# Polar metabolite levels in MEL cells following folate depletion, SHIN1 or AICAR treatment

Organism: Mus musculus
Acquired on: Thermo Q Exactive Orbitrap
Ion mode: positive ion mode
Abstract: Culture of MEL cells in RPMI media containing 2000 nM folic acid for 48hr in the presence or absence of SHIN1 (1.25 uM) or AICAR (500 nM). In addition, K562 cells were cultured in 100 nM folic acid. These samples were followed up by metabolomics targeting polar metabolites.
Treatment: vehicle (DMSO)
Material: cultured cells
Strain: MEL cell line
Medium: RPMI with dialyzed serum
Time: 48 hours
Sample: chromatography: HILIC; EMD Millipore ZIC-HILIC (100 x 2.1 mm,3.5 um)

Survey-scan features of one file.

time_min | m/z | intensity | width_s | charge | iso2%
14.75 | 181.061 | 3.2e5 | 34 | - | -
14.90 | 102.055 | 3.6e5 | 171 | - | -
15.20 | 164.067 | 2.9e5 | 209 | - | -
15.54 | 147.077 | 2.3e5 | 100 | - | -
15.57 | 119.082 | 6.1e5 | 46 | - | -
15.89 | 104.071 | 1.1e6 | 135 | 1 | -
15.89 | 120.066 | 5.2e5 | 160 | - | -
15.89 | 172.133 | 2.6e5 | 202 | - | -
16.14 | 128.107 | 6.3e5 | 391 | - | -
16.20 | 261.121 | 3.2e5 | 157 | - | -
16.34 | 163.072 | 9.3e5 | 160 | - | -
16.47 | 176.103 | 3.9e5 | 33 | 1 | -
16.69 | 75.055 | 6.5e5 | 12 | - | -
16.97 | 75.055 | 1.1e6 | 39 | - | -
17.27 | 143.040 | 4.4e5 | 204 | - | -
17.34 | 105.066 | 7.4e5 | 33 | - | -
17.37 | 152.048 | 9.2e5 | 234 | - | -
17.50 | 165.087 | 1.2e6 | 30 | - | -
17.50 | 250.051 | 4.5e5 | 37 | 1 | 9
17.62 | 140.972 | 4.3e5 | 25 | - | -
17.69 | 180.964 | 3.4e5 | 43 | - | -
17.69 | 128.992 | 2.9e5 | 9 | - | -
17.71 | 186.944 | 2.8e5 | 30 | - | -
17.71 | 226.937 | 2.4e5 | 30 | - | -
17.74 | 212.033 | 8.1e5 | 30 | - | -
17.74 | 166.975 | 2.9e5 | 29 | - | -
17.76 | 202.922 | 2.7e5 | 39 | - | -
17.81 | 128.963 | 3.6e5 | 26 | - | -
17.81 | 286.928 | 2.8e5 | 24 | - | -
17.81 | 317.916 | 2.3e5 | 18 | - | -
17.83 | 128.949 | 2.0e6 | 13 | - | -
17.83 | 130.958 | 1.9e6 | 14 | - | -
17.83 | 442.901 | 3.1e5 | 18 | - | -
17.83 | 848.721 | 2.5e5 | 16 | - | -
17.86 | 685.830 | 8.4e5 | 20 | - | -
17.86 | 844.776 | 8.1e5 | 16 | - | -
17.86 | 749.802 | 6.5e5 | 14 | - | -
17.86 | 802.785 | 5.1e5 | 13 | - | -
17.86 | 487.868 | 4.9e5 | 18 | - | -
17.86 | 842.803 | 4.7e5 | 11 | - | -
17.86 | 990.759 | 4.6e5 | 16 | - | -
17.86 | 729.794 | 4.4e5 | 16 | - | -
17.86 | 771.784 | 3.9e5 | 11 | - | -
17.86 | 320.904 | 3.8e5 | 20 | - | -
17.86 | 917.768 | 3.8e5 | 18 | - | -
17.86 | 297.922 | 3.6e5 | 17 | - | -
17.86 | 656.803 | 3.5e5 | 16 | - | -
17.86 | 633.851 | 3.3e5 | 17 | 1 | -
17.86 | 910.723 | 3.3e5 | 16 | - | -
17.86 | 593.833 | 2.9e5 | 20 | - | -
17.86 | 292.908 | 2.7e5 | 6 | - | -
17.86 | 937.776 | 2.6e5 | 14 | - | -
17.86 | 298.922 | 2.6e5 | 14 | - | -
17.86 | 484.896 | 2.4e5 | 34 | - | -
17.86 | 835.758 | 2.2e5 | 9 | - | -
17.86 | 420.867 | 1.7e6 | 20 | 1 | -
17.88 | 822.795 | 1.7e6 | 18 | 1 | -
17.88 | 720.776 | 1.6e6 | 20 | 1 | -
17.88 | 800.813 | 1.5e6 | 20 | 1 | -
17.88 | 906.777 | 1.2e6 | 18 | - | -
17.88 | 276.914 | 1.1e6 | 23 | - | -
17.88 | 610.866 | 9.9e5 | 21 | - | -
17.88 | 780.803 | 9.9e5 | 13 | - | -
17.88 | 696.821 | 7.8e5 | 14 | - | -
17.88 | 707.812 | 6.2e5 | 20 | - | -
17.88 | 590.857 | 5.5e5 | 14 | - | -
17.88 | 605.793 | 5.5e5 | 17 | - | -
17.88 | 488.841 | 4.8e5 | 16 | - | -
17.88 | 875.776 | 4.4e5 | 14 | - | -
17.88 | 625.787 | 4.4e5 | 10 | - | -
17.88 | 950.740 | 3.9e5 | 14 | - | -
17.88 | 948.768 | 3.7e5 | 13 | - | -
17.88 | 426.869 | 3.0e5 | 20 | - | -
17.88 | 886.767 | 2.9e5 | 13 | - | -
17.88 | 855.766 | 2.6e5 | 10 | - | -
17.88 | 102.974 | 2.4e5 | 18 | - | -
17.88 | 358.918 | 1.1e6 | 23 | - | -
17.90 | 212.936 | 1.6e6 | 27 | - | -
17.90 | 804.759 | 1.2e6 | 20 | - | -
17.90 | 760.794 | 1.1e6 | 18 | - | -
17.90 | 694.848 | 1.1e6 | 21 | - | -
17.90 | 612.838 | 1.0e6 | 16 | - | -
17.90 | 643.839 | 1.0e6 | 14 | - | -
17.90 | 884.795 | 9.8e5 | 20 | - | -
17.90 | 581.839 | 9.7e5 | 20 | - | -
17.90 | 541.820 | 9.4e5 | 16 | - | -
17.90 | 727.821 | 9.3e5 | 16 | - | -
17.90 | 601.848 | 9.1e5 | 20 | - | -
17.90 | 769.812 | 8.9e5 | 16 | - | -
17.90 | 497.856 | 8.9e5 | 17 | - | -
17.90 | 742.758 | 8.3e5 | 18 | - | -
17.90 | 393.864 | 7.7e5 | 17 | - | -
17.90 | 559.857 | 7.6e5 | 13 | - | -
17.90 | 811.803 | 7.3e5 | 9 | - | -
17.90 | 466.857 | 6.7e5 | 14 | - | -
17.90 | 550.839 | 6.3e5 | 18 | - | -
17.90 | 968.778 | 6.3e5 | 18 | - | -
17.90 | 499.829 | 6.3e5 | 13 | - | -
17.90 | 519.840 | 6.2e5 | 10 | - | -
17.90 | 864.785 | 5.8e5 | 13 | - | -
17.90 | 791.794 | 5.8e5 | 14 | - | -
17.90 | 718.803 | 5.5e5 | 13 | - | -
17.90 | 778.831 | 5.0e5 | 23 | - | -
17.90 | 833.786 | 4.9e5 | 20 | - | -
17.90 | 758.821 | 4.9e5 | 13 | - | -
17.90 | 455.865 | 4.2e5 | 18 | - | -
17.90 | 813.776 | 3.8e5 | 17 | - | -
17.90 | 895.786 | 3.7e5 | 17 | - | -
17.90 | 687.802 | 3.5e5 | 18 | - | -
17.90 | 667.793 | 3.0e5 | 11 | - | -
17.90 | 572.852 | 2.6e5 | 10 | - | -
17.90 | 870.703 | 2.5e5 | 17 | - | -
17.90 | 959.758 | 2.3e5 | 10 | - | -
17.90 | 740.785 | 2.3e5 | 11 | - | -
17.91 | 354.895 | 1.5e6 | 21 | - | -
17.91 | 398.885 | 8.8e5 | 24 | 1 | -
17.93 | 782.776 | 1.5e6 | 20 | 1 | -
17.93 | 698.766 | 1.1e6 | 20 | - | -
17.93 | 764.739 | 1.0e6 | 20 | - | -
17.93 | 928.760 | 8.9e5 | 16 | - | -
17.93 | 623.829 | 8.8e5 | 14 | - | -
17.93 | 665.821 | 8.5e5 | 16 | - | -
17.93 | 435.856 | 8.3e5 | 14 | 1 | -
17.93 | 539.848 | 7.8e5 | 18 | - | -
17.93 | 826.740 | 7.7e5 | 20 | - | -
17.93 | 561.829 | 6.7e5 | 20 | - | -
17.93 | 674.839 | 6.5e5 | 14 | - | -
17.93 | 413.874 | 5.6e5 | 11 | - | -
17.93 | 360.879 | 5.6e5 | 4 | - | -
17.93 | 413.860 | 5.0e5 | 9 | - | -
17.93 | 466.842 | 5.0e5 | 15 | - | -
17.93 | 603.820 | 4.9e5 | 18 | - | -
17.93 | 583.811 | 4.2e5 | 17 | - | -
17.93 | 645.811 | 4.0e5 | 20 | - | -
17.93 | 954.685 | 4.0e5 | 20 | - | -
17.93 | 477.847 | 3.7e5 | 18 | - | -
17.93 | 709.784 | 3.5e5 | 14 | - | -
17.93 | 517.866 | 3.3e5 | 13 | - | -
17.93 | 404.887 | 3.1e5 | 17 | - | -
17.93 | 444.874 | 3.0e5 | 5 | - | -
17.93 | 932.704 | 2.9e5 | 14 | - | -
17.93 | 413.266 | 2.6e5 | 26 | - | -
17.93 | 793.766 | 2.5e5 | 11 | - | -
17.93 | 488.870 | 2.3e5 | 17 | - | -
17.93 | 594.833 | 2.2e5 | 17 | - | -
17.95 | 528.857 | 7.5e5 | 10 | - | -
17.95 | 634.820 | 7.2e5 | 13 | - | -
17.95 | 128.915 | 6.3e5 | 11 | - | -
17.95 | 853.794 | 4.7e5 | 16 | - | -
17.95 | 169.950 | 4.5e5 | 24 | - | -
17.95 | 170.950 | 3.4e5 | 26 | - | -
17.97 | 403.886 | 6.5e5 | 20 | - | -
17.97 | 234.930 | 5.6e5 | 10 | - | -
17.97 | 571.851 | 4.4e5 | 20 | - | -
17.97 | 554.815 | 2.8e5 | 21 | - | -
17.97 | 768.780 | 2.7e5 | 6 | - | -
17.97 | 526.832 | 2.5e5 | 16 | - | -
17.97 | 91.717 | 2.4e5 | 27 | - | -
17.97 | 711.757 | 2.3e5 | 17 | - | -
18.00 | 234.908 | 7.2e5 | 23 | - | -
18.00 | 274.936 | 6.6e5 | 24 | - | -
18.00 | 319.904 | 6.5e5 | 23 | - | -
18.00 | 274.926 | 3.5e5 | 20 | - | -
18.00 | 527.887 | 3.5e5 | 17 | - | -
18.00 | 516.834 | 3.0e5 | 10 | - | -
18.00 | 615.814 | 2.9e5 | 17 | 1 | -
18.00 | 717.833 | 2.7e5 | 18 | - | -
18.00 | 735.808 | 2.7e5 | 11 | - | -
18.00 | 234.902 | 2.6e5 | 11 | - | -
18.00 | 128.939 | 2.4e5 | 11 | - | -
18.00 | 547.834 | 2.4e5 | 10 | - | -
18.00 | 620.825 | 2.3e5 | 10 | - | -
18.02 | 128.993 | 6.5e5 | 23 | - | -
18.02 | 505.843 | 2.4e5 | 7 | - | -
18.05 | 673.807 | 3.2e5 | 11 | - | -
18.05 | 662.817 | 2.7e5 | 11 | - | -
18.05 | 549.807 | 2.6e5 | 10 | - | -
18.05 | 642.808 | 2.5e5 | 10 | - | -
18.05 | 312.907 | 2.4e5 | 3 | - | -
18.05 | 838.768 | 2.3e5 | 10 | - | -
18.05 | 746.799 | 2.3e5 | 14 | - | -
18.07 | 651.825 | 2.9e5 | 9 | - | -
18.07 | 820.733 | 2.4e5 | 11 | - | -
18.07 | 798.750 | 2.3e5 | 14 | - | -
18.09 | 652.767 | 4.2e5 | 14 | - | -
18.09 | 922.751 | 2.6e5 | 10 | - | -
18.09 | 816.786 | 2.6e5 | 9 | - | -
18.09 | 144.921 | 2.5e5 | 10 | - | -
18.09 | 128.963 | 2.4e5 | 7 | - | -
18.09 | 609.834 | 2.2e5 | 9 | - | -
18.12 | 440.839 | 1.5e6 | 13 | 1 | -
18.12 | 568.785 | 1.3e6 | 14 | 1 | -
18.12 | 502.839 | 1.1e6 | 13 | 1 | 8
18.12 | 128.949 | 1.0e6 | 9 | - | -
18.12 | 542.858 | 9.0e5 | 14 | 1 | 10
18.12 | 608.777 | 7.5e5 | 13 | - | -
18.12 | 546.804 | 7.4e5 | 14 | - | -
18.12 | 564.840 | 7.2e5 | 14 | - | -
18.12 | 586.822 | 7.1e5 | 13 | - | -
18.12 | 94.930 | 7.0e5 | 6 | - | -
